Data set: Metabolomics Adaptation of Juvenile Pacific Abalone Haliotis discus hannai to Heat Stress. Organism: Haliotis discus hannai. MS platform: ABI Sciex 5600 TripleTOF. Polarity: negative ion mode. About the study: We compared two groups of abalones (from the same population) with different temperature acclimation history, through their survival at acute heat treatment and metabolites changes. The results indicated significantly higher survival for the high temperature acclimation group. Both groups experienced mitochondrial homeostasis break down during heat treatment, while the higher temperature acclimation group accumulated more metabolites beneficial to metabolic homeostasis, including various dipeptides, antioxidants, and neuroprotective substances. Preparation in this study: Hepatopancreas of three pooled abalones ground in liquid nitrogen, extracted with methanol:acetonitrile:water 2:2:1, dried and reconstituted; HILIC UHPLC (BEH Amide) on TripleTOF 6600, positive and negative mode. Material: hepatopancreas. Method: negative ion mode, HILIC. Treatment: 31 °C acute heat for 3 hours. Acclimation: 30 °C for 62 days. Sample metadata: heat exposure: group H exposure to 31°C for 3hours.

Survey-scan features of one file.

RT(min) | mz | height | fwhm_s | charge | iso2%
0.70 | 340.219 | 5.1e3 | 7 | - | -
0.70 | 623.286 | 4.5e3 | 5 | - | -
0.71 | 151.047 | 1.5e4 | 3 | - | -
0.71 | 579.471 | 1.3e4 | 3 | - | -
0.71 | 426.102 | 1.3e4 | 3 | - | -
0.71 | 392.114 | 1.3e4 | 5 | - | -
0.71 | 640.309 | 1.1e4 | 5 | - | -
0.71 | 559.499 | 1.1e4 | 3 | - | -
0.71 | 596.281 | 9.3e3 | 7 | - | -
0.71 | 512.221 | 6.2e3 | 3 | - | -
0.71 | 406.136 | 5.8e3 | 4 | - | -
0.71 | 412.203 | 4.9e3 | 5 | - | -
0.71 | 766.531 | 2.0e3 | 6 | - | -
0.72 | 290.122 | 1.4e4 | 4 | - | -
0.72 | 480.233 | 1.2e4 | 5 | 1 | -
0.72 | 444.265 | 9.8e3 | 5 | - | -
0.72 | 297.168 | 9.4e3 | 4 | - | -
0.72 | 182.004 | 7.7e3 | 5 | - | -
0.72 | 561.240 | 7.5e3 | 5 | - | -
0.72 | 580.288 | 6.9e3 | 8 | - | -
0.72 | 502.103 | 4.0e3 | 3 | - | -
0.73 | 167.987 | 1.2e4 | 4 | - | -
0.73 | 588.293 | 1.1e4 | 3 | - | -
0.73 | 355.154 | 7.0e3 | 4 | - | -
0.73 | 497.278 | 6.4e3 | 10 | - | -
0.73 | 533.303 | 2.7e3 | 5 | - | -
0.74 | 238.088 | 1.1e4 | 4 | - | -
0.74 | 273.947 | 1.1e4 | 74 | - | -
0.74 | 147.019 | 2.9e3 | 6 | - | -
0.75 | 496.271 | 1.1e4 | 17 | - | -
0.75 | 190.026 | 9.0e3 | 4 | - | -
0.75 | 285.018 | 5.7e3 | 11 | - | -
0.75 | 228.009 | 5.4e3 | 7 | - | -
0.75 | 524.300 | 3.1e3 | 7 | - | -
0.76 | 128.669 | 1.3e4 | 4 | - | -
0.76 | 447.299 | 6.2e3 | 5 | - | -
0.76 | 466.104 | 5.8e3 | 5 | - | -
0.76 | 172.049 | 4.0e3 | 3 | - | -
0.76 | 349.890 | 2.7e3 | 5 | - | -
0.77 | 323.275 | 1.1e4 | 3 | - | -
0.77 | 162.030 | 8.3e3 | 10 | - | -
0.77 | 259.947 | 5.7e3 | 4 | - | -
0.77 | 233.166 | 4.9e3 | 8 | - | -
0.77 | 123.983 | 4.6e3 | 3 | - | -
0.77 | 499.274 | 2.8e3 | 5 | - | -
0.77 | 523.290 | 2.4e3 | 5 | - | -
0.78 | 243.211 | 1.5e4 | 4 | - | -
0.78 | 191.059 | 1.2e4 | 3 | - | -
0.78 | 357.223 | 1.0e4 | 3 | - | -
0.78 | 589.268 | 1.0e4 | 3 | - | -
0.78 | 203.024 | 7.4e3 | 3 | - | -
0.78 | 328.178 | 6.8e3 | 3 | - | -
0.78 | 206.022 | 6.8e3 | 10 | - | -
0.78 | 547.260 | 6.0e3 | 5 | - | -
0.78 | 312.188 | 4.0e3 | 5 | - | -
0.78 | 235.145 | 2.6e3 | 3 | - | -
0.78 | 111.086 | 2.0e3 | 7 | - | -
0.79 | 149.031 | 1.5e4 | 2 | - | -
0.79 | 270.060 | 1.4e4 | 8 | - | -
0.79 | 531.267 | 1.4e4 | 3 | - | -
0.79 | 307.207 | 1.4e4 | 3 | - | -
0.79 | 369.247 | 1.2e4 | 2 | - | -
0.79 | 532.271 | 1.1e4 | 3 | - | -
0.79 | 73.033 | 6.5e3 | 7 | - | -
0.79 | 112.960 | 6.2e3 | 11 | - | -
0.79 | 618.266 | 5.3e3 | 3 | - | -
0.79 | 548.260 | 4.5e3 | 3 | - | -
0.79 | 528.332 | 4.0e3 | 5 | - | -
0.79 | 629.277 | 3.5e3 | 8 | - | -
0.79 | 540.262 | 3.4e3 | 5 | - | -
0.79 | 522.289 | 2.7e3 | 39 | - | -
0.79 | 697.338 | 2.3e3 | 4 | - | -
0.80 | 569.264 | 8.6e3 | 4 | - | -
0.80 | 555.266 | 7.1e3 | 6 | - | -
0.80 | 427.290 | 6.5e3 | 5 | - | -
0.80 | 487.329 | 5.8e3 | 9 | - | -
0.80 | 286.192 | 4.0e3 | 5 | - | -
0.80 | 153.062 | 3.8e3 | 7 | - | -
0.80 | 128.078 | 3.6e3 | 3 | - | -
0.80 | 399.259 | 3.0e3 | 3 | - | -
0.80 | 145.073 | 1.8e3 | 7 | - | -
0.82 | 431.250 | 1.1e4 | 2 | 1 | -
0.82 | 75.965 | 7.2e3 | 5 | - | -
0.82 | 494.253 | 5.9e3 | 5 | 1 | -
0.82 | 514.346 | 4.7e3 | 5 | - | -
0.82 | 137.034 | 4.5e3 | 5 | - | -
0.82 | 238.085 | 4.2e3 | 2 | - | -
0.82 | 401.262 | 4.2e3 | 5 | - | -
0.82 | 214.155 | 3.6e3 | 6 | - | -
0.82 | 451.350 | 3.6e3 | 5 | - | -
0.82 | 572.336 | 3.4e3 | 6 | - | -
0.82 | 239.071 | 2.5e3 | 5 | - | -
0.82 | 275.035 | 1.6e3 | 5 | - | -
0.84 | 445.287 | 1.4e4 | 3 | 1 | -
0.84 | 509.253 | 9.4e3 | 4 | - | -
0.84 | 506.255 | 6.1e3 | 4 | - | -
0.84 | 285.195 | 4.4e3 | 6 | - | -
0.84 | 288.105 | 2.7e3 | 8 | - | -
0.84 | 204.963 | 2.3e3 | 4 | - | -
0.84 | 256.052 | 2.2e3 | 6 | - | -
0.84 | 135.051 | 1.7e3 | 6 | - | -
0.85 | 451.219 | 9.5e3 | 3 | - | -
0.85 | 514.350 | 6.2e3 | 7 | - | -
0.85 | 536.232 | 5.8e3 | 3 | - | -
0.85 | 545.310 | 5.8e3 | 3 | - | -
0.85 | 453.214 | 3.8e3 | 3 | - | -
0.85 | 223.040 | 3.4e3 | 6 | - | -
0.85 | 119.022 | 3.4e3 | 6 | - | -
0.85 | 211.069 | 2.4e3 | 8 | - | -
0.85 | 229.168 | 2.4e3 | 4 | - | -
0.85 | 154.953 | 2.2e3 | 5 | - | -
0.85 | 480.231 | 1.6e3 | 6 | - | -
0.85 | 158.918 | 1.5e3 | 4 | - | -
0.85 | 259.053 | 1.5e3 | 5 | - | -
0.86 | 377.069 | 1.6e4 | 7 | 1 | 5
0.86 | 283.278 | 1.4e4 | 7 | - | -
0.86 | 158.068 | 5.5e3 | 8 | - | -
0.86 | 148.047 | 5.3e3 | 6 | - | -
0.86 | 219.026 | 5.2e3 | 7 | - | -
0.86 | 272.175 | 4.7e3 | 4 | - | -
0.86 | 315.100 | 4.2e3 | 5 | 1 | -
0.86 | 372.130 | 3.6e3 | 7 | - | -
0.86 | 346.196 | 3.5e3 | 6 | - | -
0.86 | 289.194 | 3.4e3 | 4 | - | -
0.86 | 89.028 | 2.9e3 | 6 | - | -
0.86 | 173.047 | 2.8e3 | 4 | - | -
0.86 | 309.221 | 2.8e3 | 4 | - | -
0.86 | 254.996 | 2.2e3 | 6 | - | -
0.86 | 185.030 | 1.8e3 | 3 | - | -
0.86 | 426.099 | 1.7e3 | 4 | 1 | -
0.86 | 437.240 | 1.7e3 | 3 | - | -
0.86 | 565.272 | 1.7e3 | 4 | - | -
0.86 | 97.952 | 1.4e3 | 6 | - | -
0.88 | 204.007 | 9.5e3 | 4 | - | -
0.88 | 221.093 | 6.3e3 | 7 | - | -
0.88 | 203.031 | 5.6e3 | 5 | - | -
0.88 | 190.027 | 3.4e3 | 3 | - | -
0.88 | 220.020 | 2.7e3 | 3 | - | -
0.88 | 349.084 | 2.2e3 | 5 | - | -
0.88 | 306.097 | 1.8e3 | 6 | - | -
0.88 | 370.056 | 1.8e3 | 6 | - | -
0.88 | 346.058 | 1.5e3 | 5 | - | -
0.88 | 234.997 | 1.5e3 | 17 | - | -
0.89 | 500.299 | 1.2e4 | 4 | 1 | -
0.89 | 465.194 | 1.0e4 | 4 | - | -
0.89 | 143.114 | 6.6e3 | 8 | - | -
0.89 | 476.090 | 4.5e3 | 6 | 1 | -
0.89 | 312.186 | 3.4e3 | 6 | - | -
0.89 | 92.062 | 3.4e3 | 5 | - | -
0.89 | 274.090 | 3.1e3 | 6 | - | -
0.89 | 434.280 | 3.0e3 | 10 | - | -
0.89 | 664.356 | 2.7e3 | 4 | - | -
0.89 | 407.206 | 2.7e3 | 9 | - | -
0.89 | 416.160 | 2.2e3 | 7 | - | -
0.89 | 257.046 | 2.1e3 | 4 | - | -
0.89 | 390.288 | 2.0e3 | 7 | - | -
0.89 | 245.021 | 2.0e3 | 5 | - | -
0.89 | 294.061 | 1.8e3 | 6 | - | -
0.89 | 538.276 | 1.7e3 | 5 | - | -
0.89 | 239.176 | 1.5e3 | 4 | - | -
0.90 | 467.192 | 8.1e3 | 4 | 1 | -
0.90 | 624.287 | 4.6e3 | 5 | 1 | -
0.90 | 265.956 | 3.0e3 | 15 | - | -
0.91 | 434.130 | 6.9e3 | 5 | - | -
0.91 | 621.286 | 5.9e3 | 5 | 1 | 21
0.91 | 292.080 | 4.6e3 | 10 | 1 | -
0.91 | 354.199 | 3.7e3 | 3 | 1 | -
0.91 | 432.133 | 3.4e3 | 5 | - | -
0.91 | 223.893 | 2.4e3 | 4 | - | -
0.91 | 423.272 | 2.1e3 | 3 | - | -
0.92 | 182.833 | 1.6e4 | 7 | - | -
0.92 | 531.282 | 8.2e3 | 5 | 1 | -
0.92 | 184.831 | 7.9e3 | 6 | - | -
0.92 | 78.685 | 5.4e3 | 6 | - | -
0.92 | 134.938 | 5.2e3 | 6 | - | -
0.92 | 142.924 | 4.7e3 | 7 | - | -
0.92 | 276.832 | 3.9e3 | 4 | - | -
0.92 | 381.249 | 3.2e3 | 8 | - | -
0.92 | 491.050 | 2.8e3 | 11 | 1 | -
0.92 | 519.285 | 1.5e3 | 6 | - | -
0.93 | 160.850 | 1.3e4 | 5 | - | -
0.93 | 240.763 | 7.3e3 | 5 | - | -
0.93 | 162.848 | 6.4e3 | 5 | - | -
0.93 | 177.877 | 6.2e3 | 5 | - | -
0.93 | 158.852 | 6.0e3 | 4 | - | -
0.93 | 616.215 | 5.9e3 | 7 | 1 | -
0.93 | 274.835 | 4.3e3 | 5 | - | -
0.93 | 226.892 | 4.1e3 | 7 | - | -
0.93 | 352.200 | 3.5e3 | 3 | - | -
0.93 | 317.895 | 3.4e3 | 3 | - | -
0.93 | 282.059 | 3.3e3 | 7 | - | -
0.93 | 319.896 | 3.1e3 | 10 | - | -
0.93 | 175.879 | 2.9e3 | 4 | - | -
0.93 | 1149.503 | 1.9e3 | 8 | - | -
0.93 | 141.930 | 1.9e3 | 10 | - | -
0.93 | 278.832 | 1.5e3 | 3 | - | -
0.94 | 613.212 | 1.3e4 | 8 | 1 | -
0.94 | 178.852 | 9.5e3 | 6 | - | -
0.94 | 238.764 | 8.0e3 | 5 | - | -
0.94 | 80.677 | 5.8e3 | 7 | - | -
